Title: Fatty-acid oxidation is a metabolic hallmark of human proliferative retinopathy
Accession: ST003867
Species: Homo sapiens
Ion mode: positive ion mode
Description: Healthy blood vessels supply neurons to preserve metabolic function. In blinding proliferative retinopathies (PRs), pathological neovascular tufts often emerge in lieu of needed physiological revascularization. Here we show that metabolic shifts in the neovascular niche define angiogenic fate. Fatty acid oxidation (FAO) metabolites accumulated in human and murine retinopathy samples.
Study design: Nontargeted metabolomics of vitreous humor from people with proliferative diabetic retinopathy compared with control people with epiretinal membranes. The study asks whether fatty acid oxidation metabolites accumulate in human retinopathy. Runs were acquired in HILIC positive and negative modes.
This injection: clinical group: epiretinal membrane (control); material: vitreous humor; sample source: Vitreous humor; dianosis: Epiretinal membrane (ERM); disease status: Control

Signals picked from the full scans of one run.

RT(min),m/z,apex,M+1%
2.96,292.083,1.5e5,-
2.96,308.043,1.2e5,-
2.96,274.060,1.2e5,-
2.96,234.134,1.1e5,-
2.97,223.027,1.3e6,-
2.97,275.057,5.4e5,11
2.97,203.036,1.8e5,-
2.97,420.026,8.3e4,-
2.98,171.101,8.5e4,-
2.99,199.063,3.2e5,-
2.99,353.214,1.0e5,-
2.99,415.316,8.2e4,-
2.99,142.086,8.0e4,-
3.00,540.083,8.0e5,-
3.00,181.053,7.8e5,6
3.00,348.056,5.9e5,-
3.00,265.055,4.6e5,10
3.00,91.039,1.9e5,-
3.00,531.408,1.2e5,-
3.00,310.113,8.7e4,-
3.01,247.045,1.6e5,-
3.01,342.049,1.2e5,-
3.02,85.076,3.5e5,-
3.02,197.128,3.0e5,12
3.02,123.079,2.5e5,-
3.02,81.045,1.3e5,-
3.03,373.132,1.9e5,-
3.03,123.080,1.9e5,-
3.03,159.030,1.5e5,-
3.04,234.097,1.5e5,-
3.04,195.032,1.2e5,-
3.05,259.092,3.8e5,-
3.05,153.003,1.6e5,-
3.05,225.024,8.5e4,-
3.06,143.034,1.5e5,-
3.07,173.044,2.4e5,-
3.08,224.030,1.3e5,-
3.08,214.084,1.2e5,-
3.08,128.053,9.9e4,-
3.08,295.048,5.0e5,-
3.08,301.004,2.8e5,-
3.08,191.055,2.1e5,-
3.09,224.026,1.0e5,-
3.10,540.083,1.0e6,20
3.10,384.077,9.9e5,13
3.10,348.056,7.3e5,-
3.10,557.110,6.7e5,-
3.10,351.056,6.5e5,-
3.10,396.113,4.8e5,-
3.10,383.093,4.0e5,-
3.10,330.045,3.8e5,-
3.10,716.115,2.8e5,-
3.10,174.040,2.7e5,-
3.10,558.094,2.1e5,-
3.10,373.038,2.0e5,-
3.10,547.054,1.9e5,-
3.10,460.269,1.7e5,-
3.10,369.351,1.1e5,-
3.10,398.093,1.1e5,-
3.11,340.106,1.2e5,-
3.11,420.332,8.4e4,-
3.12,277.118,3.9e5,-
3.13,120.011,5.2e5,-
3.14,192.032,4.6e5,-
3.15,211.144,3.9e5,15
3.15,114.031,2.2e5,-
3.15,267.059,1.3e5,-
3.15,70.029,1.1e5,-
3.16,152.005,2.5e5,-
3.17,154.061,2.4e5,-
3.18,200.092,9.9e4,-
3.19,115.039,4.3e5,-
3.19,165.112,1.3e5,-
3.20,133.049,6.2e5,-
3.20,97.028,1.8e5,-
3.20,96.008,1.1e5,-
3.21,542.099,5.3e5,-
3.21,202.107,4.5e5,-
3.21,384.077,4.0e5,-
3.21,351.056,2.2e5,-
3.21,396.114,1.3e5,-
3.21,144.102,1.2e5,-
3.22,366.067,9.4e5,13
3.22,221.121,1.2e6,4
3.22,259.189,5.7e5,-
3.22,246.080,2.1e5,-
3.22,184.097,1.7e5,-
3.22,90.055,1.1e5,-
3.22,194.102,1.1e5,-
3.22,176.038,8.9e4,-
3.23,85.076,2.8e5,-
3.24,194.048,7.1e5,8
3.24,123.080,9.0e4,-
3.24,299.269,9.0e4,-
3.25,260.193,8.1e4,-
3.26,130.050,4.5e5,-
3.26,542.099,2.2e5,-
3.27,166.053,1.9e5,-
3.27,216.147,1.1e5,-
3.28,113.037,2.6e5,-
